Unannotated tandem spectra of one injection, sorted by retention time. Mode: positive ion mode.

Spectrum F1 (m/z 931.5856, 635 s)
227.1231/53, 307.2219/55
365.0998/79, 400.1641/52
405.1411/47, 451.2630/48
491.2553/82, 653.3164/999
654.3160/268, 655.3171/118
681.3488/528, 682.3593/161
769.4774/171, 770.4781/98

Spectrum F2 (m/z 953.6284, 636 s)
313.2704/628, 536.2995/336
597.4119/286, 659.3828/317
697.3411/999, 698.3475/324
951.5370/242

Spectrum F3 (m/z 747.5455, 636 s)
107.0848/167, 109.1013/151
119.0841/120, 121.1002/158
123.1146/151, 131.0858/73
133.1009/206, 135.1161/149
145.1021/133, 147.1165/167
149.1315/215, 159.1156/170
163.1497/81, 171.1165/76
173.1339/115, 187.1462/78
195.1390/103, 201.1604/78
209.1549/127, 215.1791/179
231.2113/86, 233.1924/80
241.1942/118, 259.2065/179
261.2210/310, 262.2246/77
307.2285/999, 308.2281/134
309.2405/77, 313.2728/139
333.2419/111, 335.2591/582
336.2631/142, 357.2778/848
358.2767/99, 585.4505/147

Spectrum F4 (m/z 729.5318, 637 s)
82.0731/65, 119.0844/61
121.0973/62, 131.0837/55
133.1005/83, 143.0865/64
159.1200/62, 161.1321/73
162.1321/63, 171.1090/72
173.1271/107, 175.1509/130
181.1270/92, 184.0757/999
185.0775/125, 185.1308/66
187.1483/80, 189.1660/76
199.1463/76, 211.1088/64
227.1727/78, 249.1499/71
257.1606/78, 273.1816/77
275.2024/57, 277.1864/61
287.2393/68, 288.2489/65
294.1811/63, 300.1858/60
301.2219/63, 307.2312/128
308.2279/77, 357.2787/324
629.4355/76, 727.5178/70

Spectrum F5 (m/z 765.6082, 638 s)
121.1016/56, 125.0948/53
147.1154/43, 149.1287/26
173.0410/25, 176.1509/25
181.1252/32, 184.0736/27
189.1665/55, 191.1443/31
215.1770/59, 221.1491/25
229.1943/42, 243.2053/29
245.1544/76, 247.1696/35
253.1388/26, 255.1720/26
261.1866/50, 261.2174/26
309.2587/198, 310.2606/70
321.2586/43, 337.2546/74
338.2600/26, 339.2693/37
355.2644/426, 356.2670/196
357.2798/999, 358.2813/197
373.2759/85, 374.2752/33
407.3114/81, 408.3048/35
729.5475/75, 730.5373/67

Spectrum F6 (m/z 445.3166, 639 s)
109.1022/417, 123.1184/239
137.0958/211, 165.0913/922
173.1348/288, 177.0332/236
187.1471/316, 219.1820/220
385.2744/999

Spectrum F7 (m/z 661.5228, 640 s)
247.1747/337, 293.2385/325
313.2803/462, 383.2256/474
573.2456/999, 659.4536/509

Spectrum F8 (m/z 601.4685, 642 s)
107.0856/78, 119.0853/77
121.1007/135, 133.1007/149
143.0874/77, 145.1007/217
147.0806/152, 151.0735/96
157.1015/235, 159.1165/238
163.1105/142, 165.0914/673
169.1021/85, 171.1133/107
173.1331/103, 181.1215/163
183.1173/115, 185.1326/144
187.1504/92, 195.1175/88
197.1332/113, 203.1433/381
204.1456/96, 207.1384/129
208.1483/75, 209.1325/101
211.1476/89, 221.1537/999
222.1575/263, 247.1669/104
287.1997/151, 299.2003/113
313.2183/84, 340.2399/86
352.2382/165, 427.2784/77

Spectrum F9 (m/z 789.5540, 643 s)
93.0675/65, 95.0871/53
107.0834/56, 109.0655/87
109.0997/39, 121.1016/75
123.1180/30, 135.1164/39
137.0954/35, 147.1147/33
149.0912/45, 149.1339/60
157.1092/32, 159.1149/43
161.1294/40, 179.1457/48
181.1257/36, 184.0729/290
201.1650/62, 211.1512/32
219.1740/688, 220.1795/129
229.1983/38, 261.2227/48
275.2007/420, 276.2052/126
292.1447/32, 335.2584/999
336.2613/221, 337.2706/65
349.2365/186, 350.2360/78
609.4504/320, 610.4549/245
786.1456/66, 787.1458/187

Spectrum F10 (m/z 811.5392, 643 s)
109.0969/73, 125.0945/108
133.1030/82, 148.9930/68
184.0717/674, 186.0763/93
244.1284/67, 253.1677/78
276.0759/72, 290.1814/68
313.1767/66, 315.1937/271
316.1923/107, 335.2593/86
337.2781/71, 339.2825/72
381.3156/86, 497.3265/95
519.2922/999, 520.2962/254
533.2670/256, 534.2707/90
685.4793/87, 775.6312/66
807.5222/77, 808.5222/205
809.5185/140, 809.5718/89

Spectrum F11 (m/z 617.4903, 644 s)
85.0676/74, 107.0466/70
125.0590/142, 125.0978/94
125.9932/121, 129.0684/89
137.0939/147, 149.0910/78
159.1153/125, 163.1135/123
169.1061/82, 171.1182/118
174.1400/105, 181.1227/205
185.1258/91, 199.1490/74
210.1443/88, 223.0997/78
223.1556/76, 281.1867/74
289.9441/74, 293.1853/76
331.9458/78, 393.9779/171
413.9823/153, 415.9711/98
433.9669/69, 455.9931/183
457.9800/107, 475.2280/118
475.9995/185, 477.9922/268
540.0070/999, 558.0268/201
560.5165/74, 615.4468/222

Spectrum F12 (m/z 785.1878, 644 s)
105.0685/52, 109.1029/40
123.0463/47, 125.0005/74
147.1183/74, 149.0936/54
161.0923/41, 161.1357/40
179.1388/40, 184.0720/999
185.0764/151, 186.0825/51
201.1650/41, 219.1751/531
275.1992/208, 293.2126/45
335.2605/519, 336.2627/53
349.2429/80, 381.2897/40
524.5038/160, 525.5164/73
596.4554/39, 609.4484/155
769.9048/40

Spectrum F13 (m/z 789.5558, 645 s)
93.0689/26, 95.0853/54
105.0710/43, 119.0831/44
121.0998/33, 131.0854/31
133.1021/36, 135.1161/25
137.0947/31, 145.1007/39
159.1172/31, 163.1106/22
173.1328/30, 184.0736/115
185.1330/23, 201.1641/29
203.1415/36, 219.1745/999
220.1770/132, 229.1967/35
247.2043/26, 257.1888/33
275.2011/407, 276.2031/75
293.2105/29, 335.2592/843
336.2627/238, 337.2671/39
349.2363/174, 350.2419/27
609.4514/380, 610.4523/160
611.4592/36, 787.1401/39

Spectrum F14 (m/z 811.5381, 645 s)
91.0399/43, 93.0701/51
123.1167/57, 131.0904/37
184.0732/222, 219.1736/80
243.0888/65, 275.1985/65
315.1923/421, 316.1941/55
335.2589/72, 336.2513/48
357.2759/39, 497.3205/48
519.2933/999, 520.2982/455
521.3032/84, 533.2726/509
534.2813/253, 649.4438/113
808.5208/94, 809.5089/67

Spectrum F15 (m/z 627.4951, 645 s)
95.0845/77, 105.0691/162
111.1158/169, 121.1023/122
131.0864/131, 133.0997/74
145.0998/115, 171.1181/77
175.1486/76, 182.0495/225
185.1311/73, 194.0585/129
201.1672/139, 219.1731/999
220.1762/159, 237.2165/99
250.1091/128, 275.1995/194
311.2888/72, 335.2548/440
336.2630/139, 477.9963/100
487.2098/80, 517.3867/174
540.9984/97, 542.0107/72
546.2607/378, 547.2466/133
574.2610/92, 606.2757/221
607.2692/84, 624.0317/668
624.3040/92, 624.4519/81
625.0263/174, 625.2995/109

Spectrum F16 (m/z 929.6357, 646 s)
97.0614/50, 133.1030/67
145.1035/47, 147.1143/42
153.1232/49, 159.1212/65
179.1367/71, 203.1446/51
219.1736/999, 220.1816/140
224.1235/49, 239.2393/57
257.1915/65, 275.2018/447
276.2101/110, 293.2168/51
313.2757/696, 314.2860/125
349.2412/392, 350.2481/49
587.3672/47, 587.4695/754
588.4716/332, 589.4725/112

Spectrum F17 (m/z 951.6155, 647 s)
221.1532/187, 609.4735/180
645.2780/155, 695.3249/318
789.5075/252, 811.4929/999
812.5043/595

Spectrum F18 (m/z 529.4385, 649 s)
527.4367/999

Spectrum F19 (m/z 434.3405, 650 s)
95.0859/55, 107.0874/41
119.0850/74, 121.0955/36
122.0716/41, 123.0786/37
135.0800/79, 143.0851/49
144.0943/40, 145.1022/56
149.0941/38, 151.0757/999
155.0905/39, 157.1011/89
158.1074/52, 163.1128/39
169.0996/45, 171.1167/100
175.1135/35, 177.0896/62
177.1299/39, 181.1017/47
183.1189/85, 191.1067/103
195.1180/113, 196.1178/38
197.1317/45, 203.1005/36
205.1246/71, 206.1298/43
209.1324/70, 213.1252/51
235.1105/33, 253.1563/37
342.2568/36, 414.3435/32

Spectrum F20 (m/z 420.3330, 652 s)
95.0862/44, 108.0414/140
110.0599/123, 119.0477/40
121.1011/41, 136.0389/999
137.0438/71, 138.0539/42
154.0449/40, 164.0299/48
171.1227/35, 262.1503/39
267.2646/41, 268.2730/44
318.2451/34, 376.3226/41
377.3325/41, 402.3017/105
403.2966/50

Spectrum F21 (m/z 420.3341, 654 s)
95.0868/26, 108.0428/188
109.1004/27, 110.0615/82
136.0386/999, 137.0422/60
138.0493/31, 154.0504/139
164.0355/35, 206.0818/33
220.0977/22, 267.2691/39
290.1735/26, 376.3186/41
402.3012/121, 403.3023/31

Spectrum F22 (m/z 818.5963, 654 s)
125.1355/67, 150.1285/52
184.0721/132, 209.1305/54
262.2537/192, 275.2108/55
280.2626/184, 281.2662/56
299.2547/999, 300.2612/156
360.2282/97, 361.2349/90
404.3104/160, 405.3190/56
415.3166/67, 416.3271/63
422.3247/320, 423.3279/130
424.3215/62, 520.3118/62
640.4490/89, 658.4424/123
658.4767/190, 659.4842/99
660.4887/65, 815.5097/65
816.5325/88

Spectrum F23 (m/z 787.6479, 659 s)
184.0738/198, 185.0749/25
275.2017/37, 312.2896/25
313.2724/70, 314.2751/23
405.2981/999, 406.3011/353
407.3043/66, 524.5067/42

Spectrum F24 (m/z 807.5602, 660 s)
125.0243/31, 147.0810/29
165.0909/43, 180.1011/64
184.0736/999, 185.0846/36
189.1649/34, 213.0509/28
284.0011/31, 293.1306/29
301.1513/158, 315.2754/29
333.1992/43, 335.2551/31
337.2863/29, 405.3000/195
406.2948/86, 423.1986/32
423.3037/191, 424.3129/32
461.1971/29, 497.3093/89
498.2856/34, 546.4583/31
551.2924/136, 552.2863/31
710.4516/29, 805.5134/41

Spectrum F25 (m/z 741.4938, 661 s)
95.0860/40, 107.0861/51
127.0404/43, 137.0607/55
149.1366/34, 184.0784/62
243.1045/38, 277.1792/72
278.1819/34, 283.9414/44
295.1897/82, 307.2273/118
308.2258/48, 317.1726/36
381.3072/47, 469.2796/66
491.1731/57, 491.2635/999
492.2617/303, 585.4062/39
613.4917/38, 629.4424/379
630.4326/145

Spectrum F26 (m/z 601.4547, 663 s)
105.0688/74, 119.0847/100
133.1000/82, 137.0956/64
145.0995/148, 147.0796/71
147.1183/74, 151.0751/66
157.1019/116, 159.1161/121
161.0973/77, 161.1341/83
165.0913/458, 166.0950/65
169.1009/71, 171.1153/74
173.1315/122, 181.1230/121
183.1152/66, 185.1338/121
187.1477/98, 195.1172/82
197.1326/74, 203.1432/264
207.1384/94, 221.1537/999
222.1559/126, 247.1673/89
274.1938/78, 287.2011/122
312.2128/61, 325.2135/136
340.2401/141, 352.2362/99
427.2872/86, 440.2899/90

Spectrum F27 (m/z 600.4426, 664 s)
119.0849/80, 121.1012/94
131.0854/82, 137.0981/118
143.0828/116, 145.1014/254
147.0812/177, 147.1190/102
151.0753/122, 161.0936/114
165.0900/537, 166.0926/85
171.1198/151, 181.1240/143
183.1186/147, 185.1324/87
191.1063/87, 197.1311/99
203.1426/314, 207.1358/95
209.1346/103, 211.1476/89
221.1534/999, 222.1568/168
233.1562/81, 234.1591/82
237.1641/96, 247.1671/218
285.1818/80, 287.1965/113
313.2248/78, 325.2198/101
340.2389/178, 352.2398/116
427.2841/96, 440.2955/150

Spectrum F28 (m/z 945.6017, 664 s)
199.1494/341, 667.3282/843
668.3423/617, 681.3422/999
783.4866/356

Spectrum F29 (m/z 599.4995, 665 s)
119.0855/118, 133.1003/119
139.1113/133, 143.0874/161
145.0999/363, 147.0800/159
147.1144/137, 157.0999/245
159.1160/224, 160.0890/430
161.1312/160, 165.0919/624
169.1014/125, 171.1202/177
173.1303/180, 179.1418/121
181.1207/287, 183.1175/154
185.1339/252, 189.1289/242
195.1154/114, 203.1427/297
207.1406/167, 209.1313/230
219.1384/141, 221.1549/999
222.1565/185, 247.1702/130
285.1827/135, 286.1940/149
287.2004/240, 299.1969/164
339.2327/129, 340.2378/127
365.2454/191, 440.2917/174

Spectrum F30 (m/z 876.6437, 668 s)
128.1024/24, 145.0537/34
147.1193/41, 149.1312/36
184.0735/34, 217.1942/24
233.2265/83, 245.2246/86
250.2520/58, 262.2529/999
263.2565/217, 264.2443/24
272.2592/66, 280.2693/136
339.2863/22, 504.4799/67
516.4754/315, 517.4772/96
518.4937/42, 519.4966/28
534.4863/168, 535.4894/95
696.5568/23, 858.5854/44
859.6124/34

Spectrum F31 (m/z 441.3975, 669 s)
93.0699/286, 107.0832/379
119.0865/282, 121.1027/229
123.1165/433, 125.1330/238
135.0833/293, 135.1118/250
137.1301/413, 147.1190/193
149.0936/497, 161.1314/418
163.1497/379, 165.0898/213
174.1331/204, 177.1592/304
189.1642/375, 191.1415/236
191.1900/179, 199.1489/227
216.1814/250, 219.1681/177
231.2189/188, 235.1672/999
239.0908/250, 255.2071/175
269.2281/266, 286.2240/207
287.2412/490, 288.2446/282
299.2244/179, 319.2268/202
395.9474/179, 423.3643/204

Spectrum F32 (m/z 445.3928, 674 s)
109.0987/20, 135.0803/23
136.0846/25, 137.0961/44
149.0948/105, 163.1134/74
164.0836/186, 165.0912/999
166.0946/75, 175.1135/20
177.0912/116, 179.1046/28
187.1131/23, 189.0921/47
189.1257/21, 191.1057/70
192.1031/21, 201.1291/25
203.1071/65, 203.1443/23
205.1220/234, 206.1252/30
219.1401/21, 231.1395/34
427.3552/22, 428.3656/268
429.3689/121

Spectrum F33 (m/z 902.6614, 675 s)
215.1803/28, 236.0938/30
321.2587/39, 339.2688/154
340.2704/44, 357.2776/105
358.2859/38, 492.3119/999
493.3150/357, 494.3164/62
510.3197/39, 848.5934/32
849.5811/22, 866.5866/31
867.5914/22, 884.5950/24

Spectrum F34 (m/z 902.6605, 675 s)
215.1796/25, 236.0931/27
321.2594/51, 339.2686/136
340.2718/39, 357.2789/83
358.2824/28, 492.3105/999
493.3133/322, 494.3160/49
510.3224/36, 848.5811/27
849.5820/24, 866.5837/23
884.6046/21, 885.6059/21

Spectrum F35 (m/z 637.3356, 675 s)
407.2241/43, 421.2404/33
422.2458/34, 459.2201/34
460.2222/40, 473.2352/68
474.2371/38, 476.2448/31
485.2343/26, 486.2139/53
499.2047/24, 500.2217/24
503.2463/112, 504.2311/52
513.2316/30, 514.2372/29
515.2473/35, 531.2480/47
549.2847/56, 550.2902/25
559.2686/999, 560.2758/400
561.2836/70, 575.2686/29
577.2788/37, 578.2859/79
579.2820/26, 587.2648/243
588.2722/129, 591.2676/32
605.2741/41, 619.2898/646
620.2953/251, 621.2993/45
622.2877/25, 635.2861/37

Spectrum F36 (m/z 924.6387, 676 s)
423.3044/277, 468.3588/228
532.3016/999, 906.5895/233
921.9754/855, 922.0249/736
922.5546/282

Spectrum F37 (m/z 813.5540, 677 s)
106.0731/67, 133.1039/108
184.0759/450, 243.0833/64
261.2244/63, 303.1702/100
313.2835/65, 317.1792/91
317.2141/66, 333.2365/73
335.2556/133, 337.2782/86
339.2920/65, 519.2143/85
519.2933/999, 520.2969/242
521.3049/184, 535.2903/629
536.2917/139, 537.3050/78
651.4472/93, 698.5190/67
810.5180/76, 811.5043/79

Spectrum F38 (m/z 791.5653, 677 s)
107.0839/64, 109.0283/41
109.1000/92, 111.0807/36
121.1029/113, 131.0854/80
135.1165/54, 145.1004/47
147.1182/53, 149.1351/66
151.1115/40, 157.0992/38
159.1173/147, 161.1333/38
179.1434/200, 184.0765/93
187.1471/58, 205.1587/71
221.1866/35, 241.1940/59
259.2051/136, 261.2135/52
277.2146/214, 278.2149/59
281.2216/39, 313.2741/38
333.2442/73, 335.2583/999
336.2680/137, 337.2645/67
351.2546/161, 352.2597/44
611.4607/123, 612.4740/84
613.4581/57, 789.5010/50

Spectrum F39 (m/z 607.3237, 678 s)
431.1839/29, 433.2469/22
447.2157/66, 459.2217/59
460.2258/127, 461.2354/107
462.2437/40, 473.2349/50
487.2507/32, 492.2526/21
505.2235/38, 519.2397/34
520.2386/28, 532.2509/21
547.2707/999, 548.2724/366
549.2751/97, 550.2751/21
575.2647/68, 576.2720/23
578.2534/33, 579.2655/23
579.2967/32

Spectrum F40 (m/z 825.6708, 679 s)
357.2794/30, 397.3102/213
398.3116/65, 423.3087/999
424.3123/267, 425.3125/53

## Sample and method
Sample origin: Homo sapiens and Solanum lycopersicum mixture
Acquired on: maXis
Serum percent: 0
Extract: 70/30 methanol/water, SPE Oasis HLB
Material: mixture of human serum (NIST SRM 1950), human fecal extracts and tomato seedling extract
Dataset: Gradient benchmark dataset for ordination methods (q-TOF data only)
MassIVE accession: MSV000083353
